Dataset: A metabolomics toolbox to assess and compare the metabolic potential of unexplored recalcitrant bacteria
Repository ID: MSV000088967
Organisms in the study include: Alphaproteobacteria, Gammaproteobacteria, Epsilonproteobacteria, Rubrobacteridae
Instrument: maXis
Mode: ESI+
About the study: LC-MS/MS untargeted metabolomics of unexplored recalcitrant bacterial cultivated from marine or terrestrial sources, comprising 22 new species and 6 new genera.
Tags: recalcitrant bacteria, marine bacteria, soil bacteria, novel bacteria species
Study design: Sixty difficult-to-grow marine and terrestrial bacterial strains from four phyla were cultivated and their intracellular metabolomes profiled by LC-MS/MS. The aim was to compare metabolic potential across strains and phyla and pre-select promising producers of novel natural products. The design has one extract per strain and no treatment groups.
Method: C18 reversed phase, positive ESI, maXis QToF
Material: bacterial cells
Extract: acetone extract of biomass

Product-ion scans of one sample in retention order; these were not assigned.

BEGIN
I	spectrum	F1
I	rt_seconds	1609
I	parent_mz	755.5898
123.0522,20
309.2783,61
459.3199,27
755.5899,1000
END

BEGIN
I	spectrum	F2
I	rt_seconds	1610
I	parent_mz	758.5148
309.2796,33
310.2811,7
755.5892,20
756.5939,137
758.5155,1000
END

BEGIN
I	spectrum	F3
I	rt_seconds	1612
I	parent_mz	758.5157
309.2798,40
310.2829,7
755.5925,7
756.5948,61
758.5161,1000
END

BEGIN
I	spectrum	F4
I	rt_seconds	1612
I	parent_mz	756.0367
309.2791,1000
310.2837,239
756.0383,109
END

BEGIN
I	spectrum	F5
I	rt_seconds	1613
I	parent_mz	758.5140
309.2787,43
310.2821,17
756.5942,33
758.5141,1000
END

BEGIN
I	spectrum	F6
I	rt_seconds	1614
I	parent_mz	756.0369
309.2790,1000
310.2820,275
756.0353,115
END

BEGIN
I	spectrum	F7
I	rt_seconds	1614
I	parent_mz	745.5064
283.2632,30
309.2786,43
743.6164,108
745.5067,1000
END

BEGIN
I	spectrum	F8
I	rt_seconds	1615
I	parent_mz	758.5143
309.2791,48
310.2820,15
756.5931,22
758.5143,1000
END

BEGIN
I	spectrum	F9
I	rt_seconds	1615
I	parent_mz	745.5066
309.2790,36
743.6163,71
745.5063,1000
END

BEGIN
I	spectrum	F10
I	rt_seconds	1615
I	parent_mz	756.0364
81.0701,65
309.2791,1000
310.2821,279
756.0368,158
END

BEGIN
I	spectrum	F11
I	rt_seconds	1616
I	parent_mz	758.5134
309.2789,48
310.2821,13
756.5939,15
758.5143,1000
END

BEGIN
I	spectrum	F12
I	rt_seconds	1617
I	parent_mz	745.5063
283.2634,21
309.2786,32
742.6136,22
743.6168,53
745.5068,1000
END

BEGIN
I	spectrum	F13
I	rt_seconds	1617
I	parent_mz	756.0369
95.0854,49
309.2786,1000
310.2821,192
756.0359,78
END

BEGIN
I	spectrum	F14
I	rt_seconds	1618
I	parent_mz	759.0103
309.2787,27
310.2820,11
756.5905,9
759.0156,1000
END

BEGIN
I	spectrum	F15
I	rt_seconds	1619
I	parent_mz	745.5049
283.2632,19
309.2797,24
742.6124,18
743.6172,34
745.5057,1000
END

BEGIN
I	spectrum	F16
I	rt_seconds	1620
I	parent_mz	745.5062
309.2801,34
743.6173,44
745.5070,1000
END

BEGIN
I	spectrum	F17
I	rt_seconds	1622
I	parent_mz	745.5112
283.2641,20
309.2791,21
742.6138,18
743.6198,83
745.5086,1000
END

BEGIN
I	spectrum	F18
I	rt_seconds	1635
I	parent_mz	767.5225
767.5214,1000
END

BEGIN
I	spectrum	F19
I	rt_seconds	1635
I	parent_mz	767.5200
767.5195,1000
END

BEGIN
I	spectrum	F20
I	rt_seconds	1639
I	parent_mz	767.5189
309.2792,30
765.5989,28
767.5195,1000
END

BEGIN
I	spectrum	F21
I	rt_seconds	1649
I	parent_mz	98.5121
55.9342,102
57.9345,62
72.9368,382
77.9986,326
81.9371,210
82.9962,120
87.0038,1000
88.0039,178
96.0092,171
97.0095,152
END

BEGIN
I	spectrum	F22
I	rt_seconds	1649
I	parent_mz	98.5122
68.9933,86
72.9369,298
77.9986,399
78.9990,83
81.9372,143
82.9963,153
87.0039,1000
88.0042,134
96.0095,188
97.0097,122
END

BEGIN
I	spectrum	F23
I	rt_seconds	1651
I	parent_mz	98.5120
68.9934,57
72.9369,343
77.9986,449
78.9987,59
81.9372,162
82.9964,179
87.0039,1000
88.0046,108
96.0096,217
97.0097,98
END

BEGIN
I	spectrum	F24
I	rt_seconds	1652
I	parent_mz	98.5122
55.9340,48
68.9929,48
72.9367,310
77.9986,428
81.9370,150
82.9965,176
87.0037,1000
88.0045,104
96.0091,212
97.0096,46
END

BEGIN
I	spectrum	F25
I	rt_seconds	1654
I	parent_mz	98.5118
55.9341,51
68.9935,66
72.9370,252
77.9986,479
81.9374,134
82.9964,191
86.0063,66
87.0039,1000
88.0045,74
96.0092,158
END

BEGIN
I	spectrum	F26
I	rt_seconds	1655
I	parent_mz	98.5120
68.9936,71
72.9370,275
77.9986,503
81.9372,152
82.9963,207
86.0060,56
87.0039,1000
88.0040,58
96.0094,200
97.0097,46
END

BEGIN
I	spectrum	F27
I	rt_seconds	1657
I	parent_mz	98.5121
68.9934,55
72.9370,299
77.9987,465
81.9373,120
82.9964,220
86.0061,49
87.0039,1000
88.0044,59
96.0092,187
97.0097,62
END

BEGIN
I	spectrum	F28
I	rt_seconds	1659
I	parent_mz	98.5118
55.9341,65
70.9412,30
72.9369,386
77.9986,358
81.9371,185
82.9963,101
87.0038,1000
88.0046,33
96.0094,171
97.0091,45
END

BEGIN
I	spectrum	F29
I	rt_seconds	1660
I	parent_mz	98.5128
68.9930,75
72.9369,254
77.9985,414
81.9372,120
82.9961,158
86.0062,44
87.0039,1000
88.0040,57
96.0094,179
96.9997,35
END

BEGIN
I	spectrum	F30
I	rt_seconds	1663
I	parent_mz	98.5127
55.9341,83
72.9370,406
77.9985,409
81.9372,214
82.9965,166
86.0062,46
87.0038,1000
88.0043,48
96.0093,216
97.0099,62
END

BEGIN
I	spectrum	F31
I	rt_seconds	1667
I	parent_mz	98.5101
55.9343,74
68.9931,51
72.9369,452
77.9983,364
81.9372,231
82.9961,79
86.0055,55
87.0038,1000
88.0046,56
96.0093,213
END
